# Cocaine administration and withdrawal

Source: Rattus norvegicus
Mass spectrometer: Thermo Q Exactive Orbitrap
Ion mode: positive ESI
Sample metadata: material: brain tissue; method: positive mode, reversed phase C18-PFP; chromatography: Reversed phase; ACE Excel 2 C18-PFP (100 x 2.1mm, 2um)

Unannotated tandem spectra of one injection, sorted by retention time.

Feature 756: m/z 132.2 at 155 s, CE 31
86.1 ... 10000

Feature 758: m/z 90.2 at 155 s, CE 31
72.1 ... 10000 / 62.0 ... 5884 / 61.1 ... 1552 / 73.1 ... 468 / 90.2 ... 246 / 58.3 ... 217

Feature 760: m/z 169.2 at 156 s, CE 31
151.2 ... 10000 / 150.2 ... 1708 / 152.1 ... 348

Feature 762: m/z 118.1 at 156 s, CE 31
72.1 ... 10000

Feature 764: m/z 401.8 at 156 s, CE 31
385.2 ... 10000 / 383.4 ... 9414 / 359.8 ... 7935 / 384.2 ... 7144 / 386.3 ... 6826 / 373.0 ... 6465 / 381.0 ... 5391 / 270.2 ... 4712 / 393.9 ... 4636 / 374.1 ... 4612 / 356.3 ... 4448 / 313.3 ... 3997 / 358.2 ... 3362 / 357.2 ... 3347

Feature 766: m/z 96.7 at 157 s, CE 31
69.2 ... 10000 / 55.2 ... 7368 / 67.9 ... 3406 / 79.2 ... 3308 / 97.0 ... 709

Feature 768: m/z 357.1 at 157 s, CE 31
340.1 ... 10000

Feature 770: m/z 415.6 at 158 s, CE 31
356.1 ... 10000 / 398.2 ... 4548 / 397.1 ... 4500 / 355.3 ... 2505 / 396.0 ... 1364 / 399.1 ... 1170 / 339.2 ... 1134 / 385.2 ... 1043 / 370.3 ... 820 / 329.2 ... 809 / 338.2 ... 781 / 407.9 ... 746 / 371.3 ... 691 / 406.2 ... 674

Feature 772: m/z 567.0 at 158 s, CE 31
511.5 ... 10000 / 515.9 ... 2695 / 558.0 ... 1006 / 549.1 ... 933 / 512.3 ... 909 / 205.0 ... 841 / 177.2 ... 746 / 333.2 ... 547 / 548.4 ... 294 / 552.0 ... 261 / 483.8 ... 215

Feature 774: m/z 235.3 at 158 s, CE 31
86.1 ... 10000 / 87.1 ... 451

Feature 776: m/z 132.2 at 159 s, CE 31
86.2 ... 10000

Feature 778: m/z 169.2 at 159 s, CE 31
151.1 ... 10000 / 150.1 ... 2849 / 152.1 ... 254

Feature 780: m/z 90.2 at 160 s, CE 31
72.1 ... 10000 / 61.9 ... 7119 / 61.1 ... 1438 / 73.2 ... 475 / 59.9 ... 390 / 58.2 ... 260

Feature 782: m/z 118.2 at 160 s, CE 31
72.2 ... 10000

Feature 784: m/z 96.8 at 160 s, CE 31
79.3 ... 10000 / 69.3 ... 7798 / 68.6 ... 7188 / 97.1 ... 3604 / 55.2 ... 3564 / 67.1 ... 1906 / 70.3 ... 533 / 82.0 ... 514

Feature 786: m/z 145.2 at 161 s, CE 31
85.1 ... 10000 / 127.1 ... 4949 / 86.2 ... 740 / 103.2 ... 431 / 99.1 ... 347

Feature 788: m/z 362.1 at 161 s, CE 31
344.1 ... 10000

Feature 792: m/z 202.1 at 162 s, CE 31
156.1 ... 10000 / 155.1 ... 2717 / 185.1 ... 968 / 154.1 ... 550 / 157.1 ... 403 / 183.9 ... 341

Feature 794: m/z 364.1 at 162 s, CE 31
346.1 ... 10000 / 345.2 ... 4670

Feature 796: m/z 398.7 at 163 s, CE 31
380.1 ... 10000 / 352.2 ... 4363 / 343.3 ... 4006 / 341.2 ... 3828 / 381.2 ... 3621 / 244.0 ... 3440 / 353.6 ... 2952 / 356.2 ... 2905 / 246.1 ... 2783 / 340.5 ... 2272 / 383.9 ... 2031 / 314.0 ... 2009 / 200.2 ... 1896 / 366.3 ... 1740

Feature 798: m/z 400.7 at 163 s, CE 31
200.1 ... 10000 / 202.0 ... 9170 / 154.1 ... 1212 / 156.1 ... 1035 / 201.1 ... 723 / 383.1 ... 221

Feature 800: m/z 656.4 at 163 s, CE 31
644.8 ... 10000 / 595.5 ... 2585 / 643.2 ... 910 / 647.3 ... 735 / 623.3 ... 680 / 630.3 ... 677 / 591.0 ... 670 / 644.2 ... 598 / 636.7 ... 466 / 563.2 ... 394 / 245.1 ... 381 / 546.3 ... 364 / 416.1 ... 347 / 518.2 ... 266

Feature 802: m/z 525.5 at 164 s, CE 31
483.9 ... 10000 / 511.5 ... 8950 / 514.8 ... 3433 / 245.0 ... 3037 / 476.6 ... 1312 / 217.1 ... 1174 / 427.3 ... 1121 / 515.9 ... 900 / 319.2 ... 685 / 416.2 ... 676 / 512.4 ... 592 / 346.4 ... 541 / 465.3 ... 460 / 156.2 ... 429

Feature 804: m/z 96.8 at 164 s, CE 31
69.1 ... 10000 / 79.1 ... 6792 / 55.1 ... 2273 / 67.3 ... 1744 / 82.2 ... 545 / 56.3 ... 544

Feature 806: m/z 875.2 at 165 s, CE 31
823.2 ... 10000 / 863.6 ... 6592 / 836.4 ... 6587 / 793.8 ... 5059 / 862.7 ... 4829 / 817.5 ... 3555 / 664.0 ... 3499 / 830.4 ... 3423 / 837.1 ... 2242 / 793.2 ... 2219 / 853.0 ... 2162 / 755.4 ... 2137 / 720.5 ... 1842 / 674.1 ... 1837

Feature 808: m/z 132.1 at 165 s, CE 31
86.1 ... 10000

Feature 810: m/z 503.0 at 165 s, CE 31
447.4 ... 10000 / 451.8 ... 8384 / 205.0 ... 3235 / 177.1 ... 2338 / 333.1 ... 1622 / 494.0 ... 804 / 484.0 ... 762 / 449.3 ... 612 / 448.4 ... 476 / 206.2 ... 406 / 443.0 ... 342 / 334.4 ... 334 / 350.1 ... 250

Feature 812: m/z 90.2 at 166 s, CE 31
72.1 ... 10000 / 62.1 ... 7485 / 61.5 ... 3315 / 73.3 ... 929 / 60.7 ... 889 / 90.2 ... 537

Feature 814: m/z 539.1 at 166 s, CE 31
377.2 ... 10000

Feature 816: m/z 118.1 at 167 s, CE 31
72.1 ... 10000

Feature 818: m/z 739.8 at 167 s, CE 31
644.6 ... 10000 / 674.2 ... 8013 / 670.1 ... 4165 / 681.5 ... 3467 / 235.2 ... 2917 / 682.2 ... 2323 / 687.4 ... 2117 / 645.4 ... 2046 / 263.1 ... 1984 / 664.1 ... 1508 / 675.2 ... 1473 / 578.1 ... 1196 / 692.3 ... 1163 / 703.4 ... 784

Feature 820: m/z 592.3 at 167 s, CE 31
483.9 ... 10000 / 511.5 ... 3992 / 235.1 ... 2576 / 263.1 ... 2323 / 504.3 ... 1021 / 448.6 ... 994 / 426.1 ... 966 / 567.0 ... 944 / 552.8 ... 912 / 512.7 ... 756 / 434.6 ... 676 / 515.9 ... 644 / 539.7 ... 606 / 430.0 ... 569

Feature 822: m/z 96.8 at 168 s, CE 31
69.0 ... 10000 / 79.1 ... 5166 / 55.2 ... 2146 / 56.1 ... 410 / 57.1 ... 309 / 67.3 ... 298

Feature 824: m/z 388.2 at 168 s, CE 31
371.2 ... 10000

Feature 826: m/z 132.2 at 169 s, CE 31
86.1 ... 10000

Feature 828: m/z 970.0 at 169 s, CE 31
929.7 ... 10000 / 944.3 ... 8418 / 926.1 ... 5161 / 943.6 ... 5068 / 957.6 ... 4971 / 940.6 ... 3840 / 959.3 ... 3462 / 947.3 ... 3237 / 917.2 ... 2825 / 940.0 ... 2729 / 937.3 ... 2625 / 955.7 ... 2330 / 896.8 ... 2209 / 921.5 ... 2159

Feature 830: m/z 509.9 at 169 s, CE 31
454.5 ... 10000 / 458.8 ... 9624 / 205.0 ... 3325 / 177.2 ... 2556 / 333.1 ... 2004 / 501.0 ... 864 / 449.3 ... 766 / 496.5 ... 473 / 206.1 ... 431 / 455.6 ... 361 / 495.6 ... 360 / 350.4 ... 321 / 450.1 ... 268 / 497.4 ... 264

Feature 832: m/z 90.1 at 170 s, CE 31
72.1 ... 10000 / 61.9 ... 5742 / 61.1 ... 1680 / 73.0 ... 502 / 59.6 ... 231 / 90.1 ... 216

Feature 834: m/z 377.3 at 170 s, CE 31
243.1 ... 10000 / 359.2 ... 1359 / 244.1 ... 1168 / 360.2 ... 308

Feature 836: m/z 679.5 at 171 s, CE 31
605.4 ... 10000 / 606.0 ... 8257 / 599.5 ... 2976 / 611.3 ... 2019 / 569.1 ... 1995 / 667.6 ... 1984 / 633.6 ... 1672 / 562.7 ... 1506 / 550.0 ... 1483 / 333.2 ... 1267 / 568.4 ... 1225 / 607.2 ... 880 / 668.3 ... 720 / 582.0 ... 703

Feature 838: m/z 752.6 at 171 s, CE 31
739.1 ... 10000 / 737.5 ... 4861 / 744.1 ... 3940 / 664.2 ... 3918 / 683.0 ... 3882 / 690.9 ... 3853 / 733.3 ... 3574 / 698.9 ... 3538 / 385.1 ... 3411 / 670.4 ... 3115 / 679.0 ... 2993 / 694.9 ... 2732 / 666.3 ... 2449 / 734.2 ... 2368

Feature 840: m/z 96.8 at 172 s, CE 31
69.1 ... 10000 / 79.2 ... 4141 / 55.2 ... 2341 / 96.4 ... 996 / 97.2 ... 818 / 56.7 ... 395

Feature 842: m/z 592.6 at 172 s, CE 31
559.3 ... 10000 / 583.5 ... 4558 / 579.1 ... 3223 / 245.0 ... 1791 / 531.3 ... 1404 / 527.0 ... 906 / 553.4 ... 791 / 563.1 ... 721 / 217.1 ... 699 / 579.9 ... 584 / 546.1 ... 511 / 416.2 ... 497 / 558.5 ... 425 / 532.0 ... 396

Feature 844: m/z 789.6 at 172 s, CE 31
777.8 ... 10000 / 708.1 ... 5879 / 702.3 ... 2664 / 750.8 ... 2651 / 745.0 ... 2257 / 535.7 ... 2043 / 691.3 ... 1974 / 563.1 ... 1929 / 743.8 ... 1794 / 751.6 ... 1759 / 745.8 ... 1658 / 674.3 ... 1614 / 724.9 ... 1510 / 416.2 ... 1278

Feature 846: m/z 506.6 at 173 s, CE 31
450.9 ... 10000 / 455.3 ... 7725 / 205.0 ... 2756 / 177.1 ... 2410 / 333.2 ... 1479 / 497.6 ... 901 / 488.4 ... 851 / 489.2 ... 583 / 495.5 ... 572 / 449.2 ... 482 / 206.1 ... 312 / 350.3 ... 303 / 334.2 ... 255 / 494.7 ... 243

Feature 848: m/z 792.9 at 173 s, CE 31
644.9 ... 10000 / 739.9 ... 7451 / 755.5 ... 5811 / 377.1 ... 3110 / 681.5 ... 2690 / 736.1 ... 1776 / 768.1 ... 1726 / 476.1 ... 1710 / 736.9 ... 1503 / 431.2 ... 1431 / 779.7 ... 1405 / 448.2 ... 1357 / 664.1 ... 1281 / 687.3 ... 1166

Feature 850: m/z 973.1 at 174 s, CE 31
946.5 ... 10000 / 932.4 ... 9873 / 947.2 ... 8447 / 943.1 ... 8408 / 928.9 ... 7881 / 960.8 ... 5596 / 944.1 ... 5078 / 956.9 ... 4250 / 925.8 ... 3616 / 962.0 ... 3374 / 939.5 ... 3162 / 927.1 ... 3154 / 933.4 ... 3091 / 923.5 ... 3005

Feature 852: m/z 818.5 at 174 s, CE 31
768.4 ... 10000 / 644.9 ... 6030 / 793.3 ... 4358 / 755.4 ... 3489 / 764.0 ... 2372 / 559.2 ... 2228 / 794.0 ... 1991 / 681.6 ... 1765 / 478.2 ... 1566 / 687.4 ... 1054 / 806.2 ... 1021 / 630.3 ... 1009 / 756.4 ... 992 / 577.3 ... 909

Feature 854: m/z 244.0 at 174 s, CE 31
198.0 ... 10000 / 226.9 ... 1044 / 199.1 ... 600

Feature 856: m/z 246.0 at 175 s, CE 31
200.0 ... 10000 / 199.2 ... 1212 / 229.0 ... 1024 / 201.0 ... 526

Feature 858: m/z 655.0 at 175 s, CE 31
644.8 ... 10000 / 483.8 ... 1127 / 559.2 ... 806 / 614.7 ... 696 / 595.3 ... 590 / 478.2 ... 581 / 577.2 ... 579 / 627.7 ... 512 / 560.2 ... 432 / 552.5 ... 405 / 638.8 ... 349 / 566.6 ... 342 / 377.3 ... 336 / 511.5 ... 322

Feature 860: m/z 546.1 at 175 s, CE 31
483.8 ... 10000 / 536.1 ... 7529 / 515.9 ... 6821 / 511.5 ... 6665 / 522.0 ... 5049 / 476.6 ... 3962 / 525.3 ... 3911 / 532.6 ... 3357 / 442.4 ... 1304 / 478.1 ... 1287 / 502.4 ... 1255 / 498.9 ... 1226 / 201.0 ... 1171 / 324.6 ... 920

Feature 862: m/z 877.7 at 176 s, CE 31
726.4 ... 10000 / 791.7 ... 8486 / 693.4 ... 6982 / 518.0 ... 5996 / 830.7 ... 5039 / 824.7 ... 4148 / 832.7 ... 4141 / 665.8 ... 4075 / 649.6 ... 3386 / 852.6 ... 3086 / 716.9 ... 2771 / 863.2 ... 2742 / 727.2 ... 2272 / 831.5 ... 2218

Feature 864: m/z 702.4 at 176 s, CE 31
665.2 ... 10000 / 666.1 ... 6646 / 682.3 ... 1985 / 518.0 ... 1179 / 687.3 ... 1146 / 592.7 ... 1013 / 649.6 ... 930 / 683.6 ... 867 / 661.7 ... 807 / 693.3 ... 796 / 684.6 ... 770 / 600.2 ... 687 / 678.5 ... 674 / 667.3 ... 599

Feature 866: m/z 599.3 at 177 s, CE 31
568.7 ... 10000 / 590.5 ... 2693 / 585.9 ... 2087 / 538.4 ... 1904 / 245.1 ... 1312 / 586.6 ... 1171 / 493.2 ... 714 / 563.3 ... 693 / 217.1 ... 590 / 533.9 ... 548 / 416.2 ... 541 / 562.4 ... 528 / 566.3 ... 486 / 341.1 ... 482

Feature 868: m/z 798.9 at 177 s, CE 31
786.9 ... 10000 / 717.8 ... 6196 / 787.7 ... 5532 / 754.6 ... 4773 / 752.8 ... 3264 / 691.2 ... 2734 / 674.2 ... 2703 / 760.2 ... 2510 / 717.0 ... 2399 / 711.3 ... 2194 / 739.6 ... 2111 / 563.2 ... 1960 / 753.7 ... 1891 / 763.9 ... 1848

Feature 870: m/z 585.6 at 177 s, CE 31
517.9 ... 10000 / 518.6 ... 5288 / 538.3 ... 3936 / 537.5 ... 3586 / 545.1 ... 2937 / 345.8 ... 2654 / 567.5 ... 2056 / 433.5 ... 2045 / 520.2 ... 2032 / 444.2 ... 1925 / 466.4 ... 1737 / 536.3 ... 1713 / 540.5 ... 1693 / 500.3 ... 1582

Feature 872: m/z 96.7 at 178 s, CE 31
69.1 ... 10000 / 79.2 ... 6396 / 55.2 ... 2734 / 67.9 ... 1068 / 67.1 ... 803 / 55.9 ... 576

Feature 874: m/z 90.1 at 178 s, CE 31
72.1 ... 10000 / 62.0 ... 6611 / 61.0 ... 1970 / 57.2 ... 464 / 59.8 ... 434 / 73.0 ... 423

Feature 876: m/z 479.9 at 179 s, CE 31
426.8 ... 10000 / 346.3 ... 6440 / 337.5 ... 1813 / 458.8 ... 1160 / 454.4 ... 1013 / 259.5 ... 1005 / 416.3 ... 943 / 469.1 ... 913 / 245.0 ... 790 / 268.1 ... 764 / 427.7 ... 685 / 449.2 ... 592 / 347.4 ... 584 / 338.5 ... 575

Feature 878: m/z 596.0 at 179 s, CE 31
564.1 ... 10000 / 587.0 ... 3877 / 534.9 ... 3777 / 582.5 ... 1622 / 245.1 ... 1376 / 562.8 ... 1166 / 583.1 ... 999 / 217.2 ... 937 / 416.2 ... 609 / 488.4 ... 556 / 546.3 ... 531 / 530.5 ... 503 / 557.6 ... 459 / 568.7 ... 416

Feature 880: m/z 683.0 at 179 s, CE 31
568.7 ... 10000 / 235.1 ... 5674 / 617.2 ... 5469 / 605.3 ... 3767 / 263.2 ... 3433 / 606.2 ... 2937 / 612.5 ... 2452 / 611.2 ... 1859 / 660.2 ... 1713 / 673.9 ... 1500 / 613.2 ... 1476 / 578.2 ... 1322 / 673.2 ... 1218 / 660.9 ... 1161

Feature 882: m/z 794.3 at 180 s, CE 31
782.2 ... 10000 / 712.6 ... 5635 / 783.0 ... 4939 / 706.8 ... 4014 / 748.4 ... 3376 / 755.6 ... 3174 / 749.7 ... 3125 / 713.3 ... 3020 / 691.3 ... 2612 / 674.2 ... 2283 / 542.9 ... 1997 / 732.1 ... 1960 / 750.6 ... 1776 / 563.2 ... 1697

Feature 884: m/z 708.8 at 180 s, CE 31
495.3 ... 10000 / 665.2 ... 9624 / 675.7 ... 7026 / 237.1 ... 5674 / 336.2 ... 4153 / 696.8 ... 3149 / 659.1 ... 2834 / 578.4 ... 2803 / 594.4 ... 2717 / 671.1 ... 2444 / 693.7 ... 1790 / 679.5 ... 1760 / 692.8 ... 1696 / 496.4 ... 1592

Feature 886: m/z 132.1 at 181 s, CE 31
86.1 ... 10000

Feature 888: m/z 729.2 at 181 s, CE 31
559.4 ... 10000 / 708.0 ... 7349 / 670.0 ... 6523 / 675.8 ... 6182 / 377.2 ... 5591 / 476.1 ... 3442 / 715.9 ... 3284 / 596.6 ... 2864 / 708.8 ... 2554 / 448.1 ... 2433 / 602.0 ... 2433 / 431.4 ... 2244 / 595.8 ... 2238 / 547.2 ... 2056

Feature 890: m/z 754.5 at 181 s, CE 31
704.3 ... 10000 / 559.4 ... 8633 / 708.0 ... 6167 / 670.1 ... 4316 / 699.8 ... 2886 / 577.2 ... 2490 / 478.2 ... 2004 / 740.9 ... 1687 / 651.1 ... 1451 / 745.4 ... 1205 / 739.5 ... 1193 / 738.9 ... 1118 / 630.4 ... 1099 / 377.2 ... 1086

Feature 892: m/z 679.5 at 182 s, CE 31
563.9 ... 10000 / 600.9 ... 6201 / 235.2 ... 5283 / 263.1 ... 4062 / 613.7 ... 3547 / 609.2 ... 2462 / 655.5 ... 1791 / 656.3 ... 1555 / 668.8 ... 1489 / 488.7 ... 1387 / 578.2 ... 1353 / 449.3 ... 1222 / 606.5 ... 1196 / 645.0 ... 1155

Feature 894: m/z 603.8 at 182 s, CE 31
559.4 ... 10000 / 588.0 ... 2361 / 577.1 ... 2174 / 590.3 ... 1978 / 593.1 ... 1539 / 531.4 ... 1406 / 589.5 ... 1183 / 595.9 ... 1134 / 563.7 ... 968 / 592.2 ... 908 / 488.5 ... 884 / 560.8 ... 863 / 532.4 ... 844 / 478.1 ... 814

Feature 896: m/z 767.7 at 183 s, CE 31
756.3 ... 10000 / 755.3 ... 6426 / 644.6 ... 5015 / 736.4 ... 3965 / 674.4 ... 3333 / 570.4 ... 2524 / 521.0 ... 2303 / 663.5 ... 2191 / 687.2 ... 2108 / 681.5 ... 1859 / 645.4 ... 1855 / 752.3 ... 1815 / 606.0 ... 1774 / 699.0 ... 1665

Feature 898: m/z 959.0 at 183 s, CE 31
920.2 ... 10000 / 942.8 ... 3928 / 898.8 ... 3750 / 853.2 ... 3008 / 830.5 ... 2467 / 932.0 ... 2344 / 945.9 ... 2341 / 888.6 ... 2322 / 944.7 ... 2051 / 943.6 ... 2041 / 889.3 ... 2031 / 915.6 ... 1946 / 924.5 ... 1937 / 877.3 ... 1906

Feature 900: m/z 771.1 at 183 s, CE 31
726.5 ... 10000 / 693.5 ... 4414 / 717.2 ... 2920 / 724.2 ... 1088 / 608.3 ... 1008 / 720.6 ... 865 / 699.1 ... 667 / 725.0 ... 554 / 746.1 ... 440 / 649.4 ... 417 / 694.8 ... 408 / 452.4 ... 405 / 684.2 ... 398 / 609.3 ... 363

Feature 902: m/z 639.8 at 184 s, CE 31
570.2 ... 10000 / 595.5 ... 9976 / 520.9 ... 8203 / 483.9 ... 7432 / 571.0 ... 6421 / 614.9 ... 5850 / 559.5 ... 5635 / 561.9 ... 4849 / 606.1 ... 4822 / 511.5 ... 4282 / 627.7 ... 4023 / 592.1 ... 3975 / 566.9 ... 3704 / 556.4 ... 3535

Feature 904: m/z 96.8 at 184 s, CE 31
69.0 ... 10000 / 79.0 ... 6016 / 55.0 ... 4492 / 97.1 ... 605 / 67.3 ... 369

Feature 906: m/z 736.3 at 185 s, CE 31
568.6 ... 10000 / 717.4 ... 8472 / 679.3 ... 6274 / 683.0 ... 5825 / 377.2 ... 5049 / 476.2 ... 4321 / 605.4 ... 3914 / 569.2 ... 3010 / 680.2 ... 3000 / 718.2 ... 2930 / 722.7 ... 2810 / 611.3 ... 2705 / 431.2 ... 2546 / 662.4 ... 2295

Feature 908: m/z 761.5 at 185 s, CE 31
711.4 ... 10000 / 568.6 ... 6631 / 717.5 ... 5288 / 679.4 ... 3157 / 559.2 ... 2927 / 478.2 ... 1860 / 577.2 ... 1837 / 748.0 ... 1729 / 706.9 ... 1722 / 630.2 ... 1533 / 745.6 ... 1466 / 560.2 ... 1383 / 605.4 ... 1338 / 648.2 ... 1289

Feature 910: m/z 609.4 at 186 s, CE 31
568.7 ... 10000 / 599.7 ... 3562 / 595.1 ... 2959 / 577.2 ... 2286 / 538.3 ... 1744 / 559.1 ... 1458 / 599.0 ... 1156 / 560.1 ... 1075 / 565.9 ... 949 / 495.7 ... 947 / 478.1 ... 803 / 532.4 ... 795 / 578.1 ... 790 / 201.1 ... 750

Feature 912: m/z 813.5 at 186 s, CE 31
726.5 ... 10000 / 693.4 ... 4614 / 791.1 ... 3738 / 717.2 ... 3079 / 778.4 ... 1644 / 791.8 ... 1597 / 766.8 ... 1396 / 779.5 ... 809 / 725.9 ... 700 / 720.3 ... 668 / 699.1 ... 557 / 649.4 ... 473 / 684.0 ... 434 / 687.7 ... 411

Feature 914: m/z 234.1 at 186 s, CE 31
217.1 ... 10000

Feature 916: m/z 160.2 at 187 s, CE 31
114.2 ... 10000

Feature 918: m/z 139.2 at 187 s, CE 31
121.1 ... 10000 / 139.1 ... 8896 / 111.2 ... 6304 / 107.1 ... 2002 / 110.2 ... 1270 / 83.0 ... 956 / 93.1 ... 752 / 95.1 ... 747 / 112.2 ... 554 / 81.1 ... 327 / 125.0 ... 287 / 122.2 ... 287 / 98.4 ... 215

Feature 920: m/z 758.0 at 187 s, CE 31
707.7 ... 10000 / 712.8 ... 6816 / 559.1 ... 4329 / 674.8 ... 4265 / 708.4 ... 4250 / 564.3 ... 3706 / 577.2 ... 2732 / 563.7 ... 2399 / 478.2 ... 2245 / 703.7 ... 2117 / 744.8 ... 1958 / 560.2 ... 1957 / 600.8 ... 1896 / 606.7 ... 1858

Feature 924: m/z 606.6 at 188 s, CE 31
564.0 ... 10000 / 595.4 ... 2988 / 591.7 ... 2727 / 577.2 ... 2129 / 594.5 ... 1942 / 596.2 ... 1490 / 562.8 ... 1351 / 478.1 ... 1055 / 559.2 ... 1041 / 534.8 ... 950 / 578.3 ... 777 / 201.2 ... 766 / 568.5 ... 748 / 532.5 ... 659

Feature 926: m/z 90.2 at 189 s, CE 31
72.1 ... 10000 / 61.7 ... 9492 / 90.0 ... 274 / 59.5 ... 208

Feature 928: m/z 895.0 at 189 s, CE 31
838.3 ... 10000 / 839.2 ... 2367 / 813.5 ... 1429 / 878.3 ... 1156 / 829.2 ... 1121 / 807.4 ... 971 / 745.2 ... 963 / 881.7 ... 749 / 789.4 ... 747 / 763.4 ... 724 / 845.7 ... 718 / 751.3 ... 695 / 877.5 ... 674 / 708.1 ... 641

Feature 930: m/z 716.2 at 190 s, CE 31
670.0 ... 10000 / 605.9 ... 6675 / 570.3 ... 6289 / 520.9 ... 6040 / 702.2 ... 5620 / 663.5 ... 4048 / 651.0 ... 4043 / 610.1 ... 3940 / 559.4 ... 3411 / 597.0 ... 3264 / 556.5 ... 3027 / 671.0 ... 2827 / 571.0 ... 2610 / 664.2 ... 2294

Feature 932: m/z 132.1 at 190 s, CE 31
86.2 ... 10000

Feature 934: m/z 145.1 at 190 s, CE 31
85.1 ... 10000 / 127.0 ... 5122 / 86.1 ... 643 / 103.1 ... 521 / 99.2 ... 328 / 89.1 ... 259

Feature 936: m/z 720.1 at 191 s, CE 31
669.8 ... 10000 / 513.5 ... 6240 / 705.2 ... 4590 / 559.2 ... 4482 / 662.3 ... 4006 / 670.6 ... 3459 / 624.3 ... 3037 / 577.2 ... 2959 / 478.2 ... 2786 / 560.4 ... 2271 / 707.0 ... 2148 / 704.1 ... 1948 / 708.1 ... 1737 / 630.2 ... 1719

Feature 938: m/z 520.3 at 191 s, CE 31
503.2 ... 10000

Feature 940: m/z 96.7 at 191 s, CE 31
69.1 ... 10000 / 79.0 ... 6719 / 55.2 ... 2866 / 97.1 ... 835 / 67.2 ... 690 / 56.1 ... 640 / 80.0 ... 346
